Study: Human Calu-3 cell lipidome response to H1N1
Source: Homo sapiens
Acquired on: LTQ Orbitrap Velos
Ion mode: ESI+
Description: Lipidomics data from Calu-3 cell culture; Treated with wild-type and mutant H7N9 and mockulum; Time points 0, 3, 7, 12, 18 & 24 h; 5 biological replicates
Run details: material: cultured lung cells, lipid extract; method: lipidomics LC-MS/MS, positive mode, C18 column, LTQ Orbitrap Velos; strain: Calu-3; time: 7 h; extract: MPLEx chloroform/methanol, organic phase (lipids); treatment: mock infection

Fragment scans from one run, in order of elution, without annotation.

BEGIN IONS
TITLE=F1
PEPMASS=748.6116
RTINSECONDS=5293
740.0168 3
731.6293 16
730.7799 12
729.7507 5
712.8334 2
705.4230 3
704.5084 3
691.4381 2
690.3304 3
689.3641 3
688.3386 8
684.9948 3
666.1881 3
663.3473 4
660.5614 3
607.6271 7
605.7183 3
563.6385 10
510.4944 4
491.4186 4
385.3097 3
364.2052 7
361.2285 2
186.0795 2
185.0688 10
184.0562 100
END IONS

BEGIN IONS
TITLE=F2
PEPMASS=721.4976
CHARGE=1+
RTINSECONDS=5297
704.6354 16
703.4241 43
691.6335 3
689.2332 3
685.4882 5
679.1932 6
677.9171 3
677.2372 9
663.1245 11
661.5925 17
660.9398 4
639.3074 2
636.1566 3
633.5128 4
619.4614 4
595.6488 6
594.4467 3
593.5573 3
589.1039 5
579.5422 3
575.2148 3
550.6279 3
533.4070 4
525.6925 3
505.4715 5
483.3997 3
465.3132 5
455.4451 4
439.3034 3
436.3481 2
425.2396 2
373.3163 4
262.1625 3
212.1176 2
185.0473 14
184.0033 100
END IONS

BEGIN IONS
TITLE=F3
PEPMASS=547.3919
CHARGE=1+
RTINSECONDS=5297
467.2102 3
305.1341 100
292.2308 5
291.2253 3
263.0148 10
248.2042 2
221.1139 2
205.9575 2
193.0102 14
179.0233 3
177.1090 2
166.0916 2
165.0890 2
134.0877 2
133.0842 12
121.0632 3
95.0845 2
END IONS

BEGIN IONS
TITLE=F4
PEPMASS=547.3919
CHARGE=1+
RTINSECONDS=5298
539.0893 4
530.3961 49
529.3790 21
511.3238 2
489.2194 8
488.0986 3
487.2993 8
462.0637 2
435.2334 59
417.1635 8
323.1379 21
305.1167 100
END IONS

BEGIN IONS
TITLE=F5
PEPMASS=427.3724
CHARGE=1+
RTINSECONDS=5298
427.3717 7
389.0386 2
384.2003 2
353.1892 6
341.3471 2
339.1684 2
324.3164 3
317.2927 2
312.9175 5
300.9490 7
295.1464 5
269.2073 8
256.8677 2
235.1278 3
234.1096 6
207.9674 4
203.1259 5
185.1151 5
181.0802 3
147.0634 5
129.0530 71
123.1147 3
121.0266 2
111.0427 100
101.0586 55
END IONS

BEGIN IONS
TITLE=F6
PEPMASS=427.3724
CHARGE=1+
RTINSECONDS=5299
410.3102 6
409.2910 10
385.1591 2
369.9973 2
369.1846 2
368.2292 2
367.1277 9
315.3240 6
287.1890 26
269.1652 100
185.0343 3
128.9696 13
111.0490 5
END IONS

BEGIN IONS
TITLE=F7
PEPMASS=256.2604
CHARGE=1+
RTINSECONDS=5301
239.8690 7
239.0407 57
238.1490 100
228.1590 16
224.2055 8
221.0873 4
220.1963 20
214.0729 15
213.1104 2
200.0940 3
198.1292 27
197.1027 3
196.0182 38
191.9675 4
179.1720 11
172.1586 3
171.0081 4
164.0941 2
162.0467 3
156.0747 7
144.0530 7
142.0056 5
128.0958 3
126.1582 5
112.0615 2
98.0257 2
END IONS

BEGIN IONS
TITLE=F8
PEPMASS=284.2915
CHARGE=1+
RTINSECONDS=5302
267.1934 99
266.2548 84
256.7571 14
249.2677 27
248.3017 20
242.1663 29
241.0573 17
240.0042 13
239.2469 8
238.1057 5
228.2420 27
225.2106 13
224.2007 100
220.8758 10
210.1173 14
203.1488 16
197.1974 8
191.2378 3
177.9816 22
171.1872 7
164.0749 7
158.1166 9
152.0965 5
134.1270 4
133.0087 7
122.8483 5
95.0932 13
END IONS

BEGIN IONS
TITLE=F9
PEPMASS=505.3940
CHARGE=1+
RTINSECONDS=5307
497.3009 13
489.1734 17
488.2933 60
487.3985 100
478.2776 5
473.1818 7
470.1589 6
469.3942 20
464.0039 5
463.2907 8
462.3636 12
460.3534 7
459.4769 6
448.3979 7
447.3683 30
446.2495 22
445.1398 33
422.9821 11
420.8941 11
417.2530 11
416.3153 5
414.9987 5
411.1631 9
409.4095 7
407.2290 7
399.1317 7
393.1729 7
389.4577 7
351.1408 5
347.2589 8
335.1026 6
321.0974 5
311.2089 5
291.2456 7
233.1827 5
139.1239 5
END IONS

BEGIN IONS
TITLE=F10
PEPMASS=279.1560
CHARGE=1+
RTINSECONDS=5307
261.2145 20
261.1617 15
243.2066 10
237.0466 9
237.0001 14
235.9990 10
224.9733 9
222.9733 18
219.0371 52
218.9052 22
207.9729 11
206.9706 9
205.9716 20
205.1211 8
201.0439 18
187.1444 9
182.9894 10
181.1193 8
165.1624 8
163.1092 9
159.1135 8
149.1325 8
149.0943 9
149.0215 100
147.1137 9
137.1308 11
137.0948 11
135.1147 12
123.1155 15
123.0895 13
123.0784 11
121.0998 22
116.9664 16
109.1001 23
107.0842 11
95.0846 20
END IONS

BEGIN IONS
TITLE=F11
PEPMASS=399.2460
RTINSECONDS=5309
381.3109 11
353.3161 5
339.1708 3
325.1575 11
315.8983 46
314.8969 73
313.8831 21
312.8814 29
299.9022 4
299.1578 13
298.9001 6
296.2924 4
267.1179 6
243.0977 3
225.0869 3
224.9759 3
213.0511 14
207.0971 3
199.0701 100
195.0967 7
187.1111 3
173.0943 3
149.1301 4
143.0085 27
137.0550 4
135.1151 3
135.0790 3
129.0528 15
124.9982 12
123.1153 3
111.0427 28
109.1001 3
101.0949 17
101.0586 20
98.9830 22
95.0842 7
END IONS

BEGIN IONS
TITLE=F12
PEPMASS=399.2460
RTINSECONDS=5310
382.2332 3
381.2614 8
341.1572 2
339.2750 3
325.2784 3
299.8666 2
299.1207 100
273.2516 2
267.0668 2
255.1243 14
199.0665 13
END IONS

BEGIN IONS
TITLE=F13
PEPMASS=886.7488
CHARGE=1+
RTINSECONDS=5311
877.5238 6
869.9749 13
869.3282 24
868.5177 33
843.4729 5
839.8744 6
828.3215 13
826.9171 12
826.3038 20
816.0427 3
801.5989 12
786.4573 6
774.6210 7
740.7617 4
704.0509 4
700.6985 8
679.6520 4
657.8749 5
648.8296 4
645.2562 4
634.1174 5
630.4285 18
629.3534 8
603.6531 6
602.6291 17
594.3724 3
587.6099 7
584.2791 4
580.7603 4
575.4564 4
542.5167 4
506.5264 5
504.3482 4
186.0787 4
185.0742 18
183.9968 100
END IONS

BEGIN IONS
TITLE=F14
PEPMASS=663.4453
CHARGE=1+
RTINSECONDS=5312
663.4517 2
607.3820 17
551.3202 69
495.2590 100
439.1970 14
END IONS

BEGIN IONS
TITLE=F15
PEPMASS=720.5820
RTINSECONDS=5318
712.0359 4
703.5037 13
702.8326 12
702.2162 17
693.3264 2
685.4763 3
680.9854 2
679.4407 2
678.1036 3
676.4431 2
662.5850 4
661.8334 8
660.7640 7
659.9580 8
656.5083 2
635.9115 2
631.4093 2
605.5615 3
580.3553 3
579.6429 3
573.5441 3
482.7050 3
464.3847 3
185.1226 4
183.9961 100
END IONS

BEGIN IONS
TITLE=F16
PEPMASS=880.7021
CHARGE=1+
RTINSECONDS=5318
880.7109 5
821.6274 34
697.6370 10
675.6553 16
184.0709 100
146.9798 26
124.9981 3
END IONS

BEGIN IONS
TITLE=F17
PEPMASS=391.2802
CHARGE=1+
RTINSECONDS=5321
374.2051 3
373.3672 9
331.1906 2
279.1374 100
261.0204 23
167.0099 17
148.9685 84
113.0585 27
71.0914 8
END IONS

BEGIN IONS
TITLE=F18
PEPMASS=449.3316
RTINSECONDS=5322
319.7316 21
304.9419 49
303.3734 21
301.2072 19
300.3109 21
266.9817 84
266.0021 37
264.9820 37
224.9750 61
212.8311 18
207.9658 28
205.9611 26
179.0241 100
174.8589 22
164.8300 20
153.0216 22
149.0203 39
137.9992 35
117.8568 18
93.0238 18
END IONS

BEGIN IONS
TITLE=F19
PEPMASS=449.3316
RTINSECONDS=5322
439.9113 6
433.1872 9
432.2752 26
431.3351 100
413.4093 12
408.2219 5
407.2243 9
406.4017 8
405.4060 19
404.4761 6
403.4534 8
399.3916 4
391.7945 4
391.1094 65
389.2393 59
387.2755 6
385.3680 5
377.1552 6
375.2243 6
373.2396 5
365.0560 5
364.4508 5
363.7802 12
361.2255 9
352.1880 4
346.3314 11
337.0688 5
331.2919 5
309.2532 6
291.1662 17
253.2635 4
207.1769 5
205.1044 4
178.9957 10
143.1489 10
141.0626 10
END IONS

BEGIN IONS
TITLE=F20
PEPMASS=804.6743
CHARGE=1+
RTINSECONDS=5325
796.5776 4
795.3638 6
787.6503 18
786.6733 27
782.0338 4
772.7723 9
769.8779 3
761.5922 3
746.4590 4
745.5637 13
744.6007 19
735.6721 4
730.7847 3
726.5983 3
708.4058 3
706.5574 3
702.3180 6
672.7148 4
660.9974 3
642.7062 3
632.5228 3
628.2980 3
621.6396 9
602.3828 4
591.3822 10
575.3148 4
539.7096 3
478.7755 6
467.3293 3
446.4377 4
420.5061 3
353.1937 3
221.0653 3
186.0668 6
185.0676 4
184.0281 100
END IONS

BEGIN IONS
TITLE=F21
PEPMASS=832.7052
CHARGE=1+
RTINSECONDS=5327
815.3690 2
814.5363 6
789.5475 3
773.9955 5
772.5151 4
746.5488 3
745.6056 4
594.7213 5
576.8131 3
183.9577 100
END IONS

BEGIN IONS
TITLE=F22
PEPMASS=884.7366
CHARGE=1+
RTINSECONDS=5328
867.6035 7
866.9187 4
866.0492 8
848.6132 3
840.6255 4
827.4945 4
826.7205 8
825.7162 12
824.5164 7
822.8046 3
821.9042 2
799.9341 5
799.1338 4
797.6503 7
784.9171 3
701.8615 2
698.2498 2
644.5677 4
628.4329 6
620.6753 3
618.6401 3
617.7371 2
616.6830 4
504.4176 3
184.0306 100
END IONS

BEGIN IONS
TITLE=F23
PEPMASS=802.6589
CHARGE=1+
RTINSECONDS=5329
785.7866 12
784.6393 30
770.1034 2
767.2883 7
766.1180 4
759.6404 3
758.2388 4
744.3912 6
742.7245 4
741.8826 3
720.8834 2
717.6803 4
714.8658 4
713.6890 3
700.5366 3
656.7499 3
614.9226 3
609.4208 3
592.3638 4
574.6865 5
573.7589 5
546.5385 3
545.6007 3
539.5601 3
489.4008 3
354.3521 3
183.9839 100
END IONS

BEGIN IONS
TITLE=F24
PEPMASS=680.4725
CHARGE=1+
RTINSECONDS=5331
671.2079 16
663.5208 100
662.6003 98
661.9060 12
652.2430 5
645.0978 5
637.9805 9
635.5797 7
632.4886 7
624.5320 62
623.7729 12
622.0820 54
621.2256 17
620.1278 31
618.6270 5
609.3732 5
608.5480 21
606.3287 5
605.3076 7
595.1250 20
591.3300 9
588.3414 5
584.3613 5
568.4395 5
558.7866 5
554.9274 8
548.1672 8
494.4235 9
469.4217 5
448.4579 6
372.3798 7
370.2320 6
369.3770 6
319.2751 5
311.2462 8
267.1349 5
END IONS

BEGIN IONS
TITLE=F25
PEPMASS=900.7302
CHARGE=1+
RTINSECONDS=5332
883.7975 68
883.1693 62
882.0540 17
881.0098 5
868.3762 6
866.0470 13
864.8297 6
856.7257 20
850.7213 6
842.8810 18
841.7882 98
840.7247 24
840.0891 12
815.6567 22
796.9542 6
778.9523 8
758.9672 8
754.6978 6
744.7587 11
736.5388 6
716.1169 5
647.3277 8
636.4167 7
621.7202 25
620.7385 9
619.6095 5
603.4420 8
601.5054 48
599.6698 9
558.7759 6
527.9733 6
520.0951 5
515.4730 5
513.4522 6
281.3392 7
184.0435 100
END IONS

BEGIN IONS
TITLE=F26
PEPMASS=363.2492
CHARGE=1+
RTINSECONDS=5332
345.3102 5
345.2151 8
340.6648 6
329.3547 5
317.2858 5
307.1055 12
305.0374 61
302.9738 8
283.1958 5
266.9986 58
266.9735 4
266.0008 10
264.9977 13
262.9908 71
251.0426 25
249.9691 6
242.9415 100
224.9751 12
223.9754 14
222.9737 20
220.9442 67
207.9677 9
180.9904 6
179.0242 6
172.0864 5
163.1468 5
151.0918 5
149.0214 66
135.1145 6
125.9184 5
123.0793 7
109.0998 10
107.0550 5
95.0837 7
END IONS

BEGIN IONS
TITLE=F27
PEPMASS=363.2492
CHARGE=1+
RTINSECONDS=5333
346.2660 16
345.2377 46
333.3805 4
331.1658 3
327.0994 5
321.9558 3
321.1593 8
319.2346 6
317.2264 5
307.1624 9
305.1001 19
303.8875 7
302.9709 37
301.2662 2
278.0029 4
275.1853 2
265.1337 20
251.0536 2
249.2721 2
247.0475 100
197.8776 2
195.0952 7
149.0494 15
END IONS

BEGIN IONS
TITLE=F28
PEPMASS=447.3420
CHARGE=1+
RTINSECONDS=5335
431.2641 3
430.3689 8
429.4115 22
405.2113 3
403.3163 5
401.3919 3
389.7613 2
389.0820 7
387.2008 8
385.1815 4
363.3698 3
331.2803 2
321.6739 2
317.2340 3
307.2625 23
289.0933 100
149.1331 7
141.0981 49
99.1287 12
85.1180 9
END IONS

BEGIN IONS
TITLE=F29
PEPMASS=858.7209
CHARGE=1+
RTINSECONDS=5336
841.7089 10
840.9337 4
840.2506 2
823.5768 2
801.0228 3
799.5900 3
798.8510 3
594.4604 2
184.9459 4
183.9831 100
END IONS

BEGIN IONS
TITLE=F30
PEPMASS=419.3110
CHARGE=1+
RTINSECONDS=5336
401.2486 5
361.1695 8
360.8351 37
359.0377 6
318.9636 13
316.0940 5
277.1952 4
275.9706 11
239.8726 4
224.9744 6
222.9762 6
207.9552 5
206.9677 8
205.9603 7
163.1497 4
151.0461 4
149.0215 100
137.9982 5
136.9483 4
135.0787 37
123.0790 7
109.1005 6
106.8888 4
95.0842 5
END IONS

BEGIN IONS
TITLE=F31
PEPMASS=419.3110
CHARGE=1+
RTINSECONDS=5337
402.2007 14
401.2437 27
391.2953 3
383.3964 3
378.1292 3
377.3976 2
375.2458 3
363.1834 2
362.1632 3
361.1443 7
360.0747 4
359.0407 12
345.2018 2
317.1931 2
297.2217 3
293.2613 36
289.2376 3
275.0959 100
273.8480 2
167.0244 3
149.0038 15
127.0986 48
85.0739 9
END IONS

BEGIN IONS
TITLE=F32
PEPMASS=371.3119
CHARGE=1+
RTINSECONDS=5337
355.0641 10
353.3008 4
353.2370 5
343.6696 3
329.0803 5
328.9995 5
328.8964 4
313.0891 3
310.9935 6
285.9027 13
285.0060 30
281.2308 3
268.9474 4
268.2605 10
266.9980 5
209.7706 3
209.0775 3
207.9635 6
195.0335 100
180.8802 3
151.9970 3
149.0391 3
147.0632 15
133.0842 20
129.0530 75
116.9666 20
111.0427 74
106.0849 11
104.9915 14
101.0586 34
96.9570 3
END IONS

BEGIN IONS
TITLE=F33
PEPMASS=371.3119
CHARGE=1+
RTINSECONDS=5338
362.3791 3
355.0718 35
354.2252 5
353.2305 17
329.0760 3
311.0688 9
289.0421 3
268.2355 2
259.1510 100
241.1090 28
147.0418 19
128.9661 26
111.0859 4
END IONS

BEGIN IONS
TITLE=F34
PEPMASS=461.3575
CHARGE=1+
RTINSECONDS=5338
459.1753 6
446.8098 4
446.4696 4
420.7525 3
329.1880 5
255.1140 5
238.9232 4
224.9755 25
223.9754 34
222.9736 100
207.9716 3
207.9607 3
205.9610 6
179.0245 12
161.9977 5
149.0213 41
137.9989 15
135.1161 4
135.0773 4
132.8400 3
123.1152 8
110.8887 3
109.1001 11
97.0999 4
95.0844 7
END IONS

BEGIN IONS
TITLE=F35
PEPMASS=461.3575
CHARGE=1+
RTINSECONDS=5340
452.3667 25
445.4584 7
444.1193 37
443.2458 84
433.2588 7
431.0685 8
426.1290 10
425.4719 7
420.2531 8
419.2276 14
418.2525 11
417.1896 17
404.1829 7
403.1621 100
401.1956 97
388.4398 7
387.2846 18
384.3789 11
379.1529 6
369.1967 9
357.2509 15
350.9799 6
327.2346 7
321.2141 17
319.3008 8
310.0812 7
309.1758 6
307.1085 12
303.2639 21
289.2429 42
267.1444 8
253.1391 6
205.2202 7
155.1848 23
141.1053 31
99.0854 16
END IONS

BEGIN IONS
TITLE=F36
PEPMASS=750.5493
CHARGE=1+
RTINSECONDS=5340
400.9913 16
399.9915 8
398.9888 8
387.2821 3
186.0751 6
185.0743 19
184.0707 100
END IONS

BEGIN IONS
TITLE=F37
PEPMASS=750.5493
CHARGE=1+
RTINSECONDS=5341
741.6508 22
733.6757 22
732.6039 100
718.5375 11
715.9391 11
714.6013 12
713.6964 7
712.2986 7
707.4558 9
705.4431 16
692.8641 68
691.9309 68
690.7137 37
689.8964 23
687.1403 9
676.5342 12
671.6165 10
665.4017 19
664.7791 15
661.6091 8
646.0668 8
612.8890 13
594.9298 10
565.5845 9
562.6023 20
537.6296 8
480.2380 8
479.4125 9
472.3646 8
390.3298 45
387.2791 23
364.2719 61
361.3523 9
186.0801 16
185.0798 19
184.0985 95
END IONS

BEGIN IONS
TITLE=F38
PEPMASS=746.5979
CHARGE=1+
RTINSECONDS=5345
729.5935 9
728.6046 10
727.6562 4
714.3246 2
709.9307 2
703.6611 6
687.3171 2
686.4618 3
605.6856 27
547.3385 14
183.9829 100
END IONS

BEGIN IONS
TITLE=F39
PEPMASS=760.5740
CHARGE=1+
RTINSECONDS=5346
743.4856 11
742.3977 10
702.5422 6
701.4218 4
700.4014 6
675.3479 3
673.5643 2
619.6794 3
547.4256 9
506.1400 2
505.1985 7
504.2556 5
503.2179 4
431.1130 3
429.1428 3
283.1146 3
282.0780 3
281.0177 7
185.1369 2
184.0295 100
END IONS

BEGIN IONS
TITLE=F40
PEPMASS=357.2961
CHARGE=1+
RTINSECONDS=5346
357.2997 19
339.2187 5
332.9292 7
314.9211 8
314.1749 5
287.2910 5
287.0024 20
285.0136 5
273.9736 7
272.9170 6
256.9445 8
224.9763 13
207.9685 9
187.8902 5
129.0662 5
116.9669 12
115.0376 100
109.1004 7
95.0844 11
END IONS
